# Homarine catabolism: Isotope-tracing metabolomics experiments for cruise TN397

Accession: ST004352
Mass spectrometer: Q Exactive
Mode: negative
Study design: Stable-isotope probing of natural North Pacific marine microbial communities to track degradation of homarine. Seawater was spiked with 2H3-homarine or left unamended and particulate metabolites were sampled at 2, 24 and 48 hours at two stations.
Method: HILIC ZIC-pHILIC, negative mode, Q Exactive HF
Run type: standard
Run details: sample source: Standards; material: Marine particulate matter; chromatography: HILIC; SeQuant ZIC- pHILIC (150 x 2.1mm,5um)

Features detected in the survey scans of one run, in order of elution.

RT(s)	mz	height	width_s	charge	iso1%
487	61.005	7.1e4	6	-	-
487	268.096	4.7e4	17	-	-
488	213.089	6.1e4	8	-	-
488	108.044	5.2e4	17	-	-
488	96.044	4.7e4	29	-	-
488	176.057	3.9e4	27	-	-
488	159.031	5.0e4	11	-	-
489	214.081	5.8e4	10	-	-
489	350.072	4.4e4	17	-	-
490	61.017	4.0e5	15	-	-
490	97.003	4.1e4	11	-	-
491	71.013	1.9e5	11	-	-
491	163.006	9.5e4	8	-	-
491	150.041	6.0e4	14	-	-
491	131.044	4.1e4	12	-	-
492	477.178	5.9e4	17	-	-
493	161.030	4.8e4	11	-	-
493	533.187	4.4e4	9	-	-
494	61.027	7.9e4	16	-	-
495	76.969	4.8e5	275	-	-
495	174.954	6.8e4	22	-	-
495	77.968	5.1e4	33	-	-
495	306.070	4.7e4	16	-	-
495	125.071	4.1e4	8	-	-
495	61.043	4.0e4	6	-	-
495	267.087	3.9e4	15	-	-
495	293.176	3.8e4	24	-	-
496	147.031	3.9e4	15	-	-
497	95.979	4.2e5	104	-	-
497	107.024	1.8e5	10	-	-
498	120.056	3.9e5	29	-	-
498	123.067	3.9e4	13	-	-
499	232.925	5.1e4	18	-	-
499	61.010	4.3e4	12	-	-
499	129.055	4.2e4	69	-	-
500	78.966	4.2e4	18	-	-
500	93.019	3.9e4	6	-	-
500	154.947	2.4e5	41	-	-
502	154.087	4.2e4	20	-	-
502	178.062	4.2e4	14	-	-
502	140.965	4.0e4	13	-	-
502	96.976	3.1e5	14	-	-
502	206.047	3.8e4	12	-	-
503	173.957	8.1e4	38	-	-
503	213.074	6.0e4	18	-	-
504	61.017	3.5e5	5	-	-
504	61.027	7.5e4	17	-	-
505	268.071	4.8e4	24	-	-
507	95.979	4.2e5	18	-	-
507	90.970	2.4e5	56	-	-
507	121.051	2.3e5	13	-	-
507	235.954	7.2e4	24	-	-
507	238.128	3.8e4	5	-	-
508	76.987	2.3e5	8	-	-
508	107.024	1.9e5	29	-	-
508	79.029	6.5e4	65	-	-
508	146.055	4.1e4	14	-	-
508	204.089	4.0e4	9	-	-
510	80.916	4.5e5	6	-	-
511	140.918	7.1e4	11	-	-
511	349.111	6.8e4	15	-	-
511	115.050	5.3e4	20	-	-
511	191.093	4.5e4	6	-	-
511	115.003	4.0e4	6	-	-
512	78.918	4.2e5	10	-	-
512	142.916	8.3e4	8	-	-
512	252.884	4.6e4	7	-	-
513	61.017	4.4e5	6	-	-
514	311.989	1.6e5	12	-	-
514	61.027	6.8e4	11	-	-
514	112.985	3.8e4	6	-	-
514	277.054	1.1e5	8	-	-
514	151.051	3.8e4	10	-	-
515	79.956	1.3e5	15	-	-
515	115.006	4.5e4	59	-	-
515	299.036	3.8e4	9	-	-
516	61.006	5.6e4	12	-	-
516	152.971	4.1e4	13	-	-
518	359.114	1.2e5	8	-	-
518	84.027	4.4e4	13	-	-
519	61.017	4.7e5	7	-	-
519	121.051	2.2e5	8	-	-
520	96.976	3.0e5	25	-	-
520	61.003	7.4e4	21	-	-
522	95.979	4.1e5	6	-	-
522	214.080	5.8e4	18	-	-
523	61.036	1.1e5	20	-	-
523	213.089	4.2e4	9	-	-
524	61.027	7.9e4	7	-	-
524	284.082	4.4e4	11	-	-
525	100.039	2.1e5	51	-	-
525	256.060	1.4e5	14	-	-
525	258.057	6.1e4	10	-	-
525	210.078	4.7e4	20	-	-
525	156.056	4.2e4	19	-	-
525	62.012	4.0e4	7	-	-
525	61.043	3.9e4	8	-	-
525	158.072	3.8e4	7	-	-
526	101.023	3.5e5	66	-	-
527	95.979	4.2e5	18	-	-
527	142.050	4.3e4	7	-	-
527	164.046	4.1e4	15	-	-
528	110.035	4.4e5	18	-	-
528	119.034	7.6e4	12	-	-
528	94.040	4.5e4	7	-	-
528	264.061	4.5e4	11	-	-
528	228.089	4.2e4	15	-	-
528	93.019	3.8e4	7	-	-
528	176.046	3.8e4	7	-	-
528	282.059	6.5e4	10	-	-
528	220.083	3.9e4	13	-	-
529	283.079	4.0e5	17	-	-
529	61.017	2.1e5	12	-	-
529	243.082	1.9e5	13	-	-
529	61.027	8.8e4	24	-	-
529	80.011	5.4e4	43	-	-
531	471.944	4.3e4	11	-	-
533	210.059	4.4e4	30	-	-
534	136.991	7.5e4	14	-	-
534	61.037	4.8e4	12	-	-
535	200.094	5.0e4	13	-	-
535	176.983	4.5e4	11	-	-
535	122.071	4.1e4	11	-	-
535	284.268	3.9e4	15	-	-
536	368.042	1.4e5	12	-	-
536	61.002	1.4e5	11	-	-
536	156.001	1.2e5	11	-	-
536	129.091	7.3e4	60	-	-
536	137.046	4.4e4	7	-	-
537	79.956	1.3e5	13	-	-
538	96.969	1.7e5	50	-	-
538	308.968	5.6e4	9	-	-
538	114.935	4.5e4	52	-	-
538	154.087	3.9e4	9	-	-
539	376.092	4.1e5	13	1	19
539	61.017	2.9e5	3	-	-
539	328.968	9.3e4	10	-	-
539	194.982	6.1e4	8	-	-
540	61.996	4.5e5	15	-	-
540	133.015	1.1e5	12	-	-
540	172.024	5.9e4	9	-	-
540	155.036	5.4e4	14	-	-
541	96.976	2.7e5	4	-	-
541	151.039	4.4e4	14	-	-
542	151.025	6.9e4	13	-	-
542	228.089	4.9e4	6	-	-
542	94.040	4.6e4	20	-	-
543	242.104	5.5e4	16	-	-
543	115.029	4.9e4	7	-	-
543	132.019	3.9e4	18	-	-
544	122.035	2.4e5	22	-	-
544	172.062	1.3e5	17	-	-
544	148.062	5.6e4	25	-	-
544	205.073	4.5e4	7	-	-
545	179.057	4.7e4	15	-	-
545	199.073	4.2e4	8	-	-
546	186.078	2.0e5	27	-	-
546	213.089	5.0e4	7	-	-
546	151.062	4.6e4	14	-	-
546	158.072	4.6e4	24	-	-
547	128.034	1.3e5	17	-	-
548	170.996	1.2e5	33	-	-
548	116.034	5.9e4	6	-	-
548	169.051	5.4e4	24	-	-
548	196.063	5.0e4	21	-	-
548	159.030	4.0e4	13	-	-
549	146.052	5.0e4	11	-	-
550	96.984	8.4e4	56	-	-
550	78.966	5.2e4	24	-	-
550	214.081	5.1e4	32	-	-
550	284.082	4.2e4	10	-	-
550	97.003	4.0e4	11	-	-
550	61.036	9.7e4	33	-	-
550	315.084	6.4e4	10	-	-
550	117.045	5.6e4	13	-	-
550	256.237	5.5e4	29	-	-
550	112.014	3.8e4	17	-	-
551	315.097	7.5e4	13	-	-
551	140.071	4.3e4	9	-	-
551	115.014	4.3e4	29	-	-
552	61.017	4.8e5	11	-	-
552	90.009	2.7e5	8	-	-
552	161.083	9.5e4	25	-	-
552	61.026	8.0e4	14	-	-
552	213.089	7.0e4	8	-	-
552	156.056	5.4e4	23	-	-
552	200.058	4.6e4	14	-	-
553	93.008	1.9e5	24	-	-
553	133.040	9.3e4	18	-	-
553	188.057	5.1e4	30	-	-
553	123.067	4.6e4	14	-	-
553	275.104	3.8e4	15	-	-
554	174.954	5.8e4	27	-	-
554	109.051	4.7e4	16	-	-
555	107.037	6.8e4	20	-	-
555	78.918	4.2e4	17	-	-
555	337.906	3.9e4	9	-	-
557	103.039	3.8e4	8	-	-
558	210.059	4.1e4	17	-	-
560	143.035	4.9e4	13	-	-
561	61.996	4.6e5	16	-	-
561	95.979	4.6e5	68	-	-
561	61.027	7.9e4	13	-	-
561	200.057	5.7e4	6	-	-
561	147.030	5.2e4	37	-	-
561	176.082	4.4e4	14	-	-
561	176.057	4.2e4	14	-	-
561	119.035	4.0e4	57	-	-
561	148.961	4.5e4	20	-	-
561	99.008	4.3e4	11	-	-
562	61.002	1.8e5	8	-	-
562	115.006	3.8e4	25	-	-
563	93.045	1.3e5	12	-	-
563	146.054	4.9e4	6	-	-
563	96.044	4.0e4	28	-	-
564	140.965	6.3e4	54	-	-
564	194.905	4.0e4	7	-	-
564	117.045	3.8e4	8	-	-
565	116.034	4.6e4	7	-	-
566	112.014	4.6e4	13	-	-
567	80.011	5.3e4	42	-	-
568	214.081	5.2e4	24	-	-
568	268.071	4.1e4	19	-	-
570	208.934	2.8e5	10	-	-
570	98.966	1.5e5	7	-	-
570	134.894	4.6e4	6	-	-
570	152.970	4.4e4	28	-	-
571	96.969	4.1e5	9	-	-
571	210.932	1.1e5	10	-	-
572	82.029	4.6e5	62	-	-
572	108.019	2.0e5	8	-	-
572	84.019	1.3e5	14	-	-
572	115.050	5.2e4	104	-	-
572	93.028	4.7e4	4	-	-
572	92.026	4.2e4	11	-	-
573	90.009	3.1e5	6	-	-
573	257.939	9.3e4	12	-	-
573	230.105	6.3e4	32	-	-
573	109.051	5.7e4	9	-	-
573	203.094	5.4e4	8	-	-
573	200.057	4.9e4	19	-	-
573	117.020	4.8e4	6	-	-
573	147.030	4.7e4	18	-	-
573	211.074	4.4e4	16	-	-
573	125.071	4.4e4	6	-	-
573	176.057	4.2e4	13	-	-
573	143.035	4.0e4	8	-	-
573	243.100	4.0e4	19	-	-
573	235.954	6.1e4	32	-	-
573	178.062	5.9e4	6	-	-
573	158.072	5.7e4	10	-	-
574	124.051	2.6e5	7	-	-
574	213.089	6.4e4	12	-	-
574	115.029	5.5e4	49	-	-
574	179.057	4.2e4	27	-	-
575	116.024	1.5e5	21	-	-
575	89.013	1.3e5	10	-	-
575	151.051	5.1e4	26	-	-
575	141.001	5.0e4	112	-	-
575	155.036	4.9e4	10	-	-
575	149.054	3.9e4	9	-	-
576	96.976	3.1e5	35	-	-
576	169.051	5.5e4	18	-	-
576	204.089	5.4e4	13	-	-
576	103.998	4.8e4	11	-	-
576	239.106	4.7e4	76	-	-
577	193.998	1.3e5	14	-	-
577	137.054	4.7e4	9	-	-
577	220.083	4.7e4	13	-	-
577	96.019	4.1e4	26	-	-
577	199.074	3.9e4	12	-	-
578	375.108	1.8e5	13	-	-
578	61.003	1.2e5	15	-	-
578	327.984	1.2e5	12	-	-
579	87.044	3.0e5	85	-	-
579	175.999	5.4e4	17	-	-
579	123.067	4.9e4	11	-	-
581	79.956	7.8e4	15	-	-
581	309.044	6.9e4	11	-	-
582	322.065	4.6e4	16	-	-
582	176.082	4.5e4	21	-	-
583	437.110	7.3e4	9	-	-
583	155.017	4.7e4	15	-	-
584	78.966	6.0e4	21	-	-
584	132.019	5.4e4	48	-	-
585	137.071	4.9e4	5	-	-
586	122.035	3.4e5	26	-	-
586	138.066	2.2e5	14	-	-
586	76.003	1.5e5	6	-	-
586	133.040	1.0e5	9	-	-
586	116.034	5.6e4	10	-	-
586	85.040	5.1e4	66	-	-
586	191.057	4.8e4	6	-	-
586	126.030	3.9e4	4	-	-
587	121.051	4.4e5	27	-	-
587	76.987	3.7e5	4	-	-
587	66.009	3.5e5	22	-	-
587	185.083	1.0e5	4	-	-
587	166.062	7.3e4	11	-	-
587	193.073	6.3e4	27	-	-
587	204.089	5.9e4	18	-	-
587	123.030	4.8e4	10	-	-
587	154.061	4.7e4	12	-	-
588	61.010	4.8e4	13	-	-
589	174.954	6.0e4	33	-	-
589	115.006	5.0e4	37	-	-
589	157.011	4.5e4	8	-	-
591	95.975	1.2e5	25	-	-
592	785.154	1.4e5	14	1	17
593	61.017	4.7e5	14	-	-
593	196.063	5.5e4	56	-	-
594	61.017	2.6e5	8	-	-
594	61.027	8.8e4	16	-	-
594	134.981	3.9e4	6	-	-
595	784.151	3.5e5	16	-	-
595	391.572	3.4e5	16	2	32
596	232.925	5.4e4	61	-	-
596	61.010	4.8e4	6	-	-
596	179.057	4.0e4	17	-	-
597	78.918	4.3e4	14	-	-
600	61.017	3.5e5	5	-	-
600	242.104	5.7e4	22	-	-
600	121.059	4.6e4	44	-	-
601	455.098	5.0e5	23	-	-
601	227.045	2.7e5	17	-	-
602	121.051	4.2e5	18	-	-
602	213.089	8.9e4	9	-	-
602	239.106	7.3e4	8	-	-
602	112.014	5.9e4	41	-	-
602	155.036	5.8e4	11	-	-
602	180.077	5.3e4	20	-	-
602	114.055	5.0e4	37	-	-
602	140.071	4.7e4	17	-	-
602	96.044	4.3e4	25	-	-
602	159.031	4.2e4	26	-	-
602	199.073	4.0e4	10	-	-
602	147.056	4.0e4	7	-	-
602	97.003	3.8e4	5	-	-
603	142.069	1.8e5	11	1	15
603	235.121	4.4e4	7	-	-
604	456.102	9.8e4	17	-	-
605	61.004	7.0e4	5	-	-
605	176.082	4.9e4	17	-	-
605	61.027	7.2e4	7	-	-
605	193.073	4.6e4	10	-	-
605	96.019	4.2e4	10	-	-
605	192.088	4.0e4	11	-	-
606	61.002	1.5e5	15	-	-
606	181.046	9.9e4	10	-	-
607	154.061	5.1e4	13	-	-
608	61.996	4.5e5	24	-	-
608	356.120	3.6e5	8	-	-
608	76.990	1.3e5	64	-	-
608	176.046	4.5e4	23	-	-
610	129.055	4.8e4	24	-	-
610	144.975	4.5e4	14	-	-
611	322.115	1.0e5	17	-	-
611	559.200	8.4e4	10	-	-
611	138.019	6.8e4	55	-	-
612	308.996	9.1e4	10	-	-
612	117.020	7.1e4	11	-	-
612	175.009	4.4e4	6	-	-
612	227.547	4.3e4	12	-	-
613	77.968	5.3e4	52	-	-
613	157.011	5.1e4	19	-	-
613	93.045	5.0e4	28	-	-
614	262.094	2.6e5	20	-	-
614	200.057	5.8e4	22	-	-
614	185.046	4.2e4	12	-	-
615	423.163	1.1e5	18	-	-
615	61.004	1.1e5	14	-	-
615	152.970	4.6e4	5	-	-
615	93.028	4.8e4	6	-	-
616	235.954	5.0e4	9	-	-
618	304.104	1.1e5	15	-	-
618	191.057	5.5e4	24	-	-
619	78.966	4.0e4	19	-	-
620	205.073	4.6e4	17	-	-
621	241.084	4.5e4	11	-	-
622	135.067	2.1e5	11	-	-
622	119.024	1.3e5	18	-	-
622	61.027	9.6e4	5	-	-
622	193.073	8.9e4	5	-	-
622	109.051	6.5e4	11	-	-
622	129.003	6.5e4	8	-	-
622	114.055	6.2e4	8	-	-
622	149.083	5.5e4	15	-	-
622	168.077	4.9e4	14	-	-
622	80.011	4.9e4	24	-	-
622	242.104	4.6e4	16	-	-
622	131.043	4.2e4	10	-	-
622	243.100	4.0e4	33	-	-
624	663.285	5.2e4	6	-	-
625	179.057	1.2e5	9	-	-
625	279.095	4.9e4	7	-	-
625	486.159	4.9e4	17	-	-
625	119.035	4.8e4	13	-	-
625	139.062	4.4e4	14	-	-
625	493.216	1.0e5	8	-	-
625	147.056	4.7e4	7	-	-
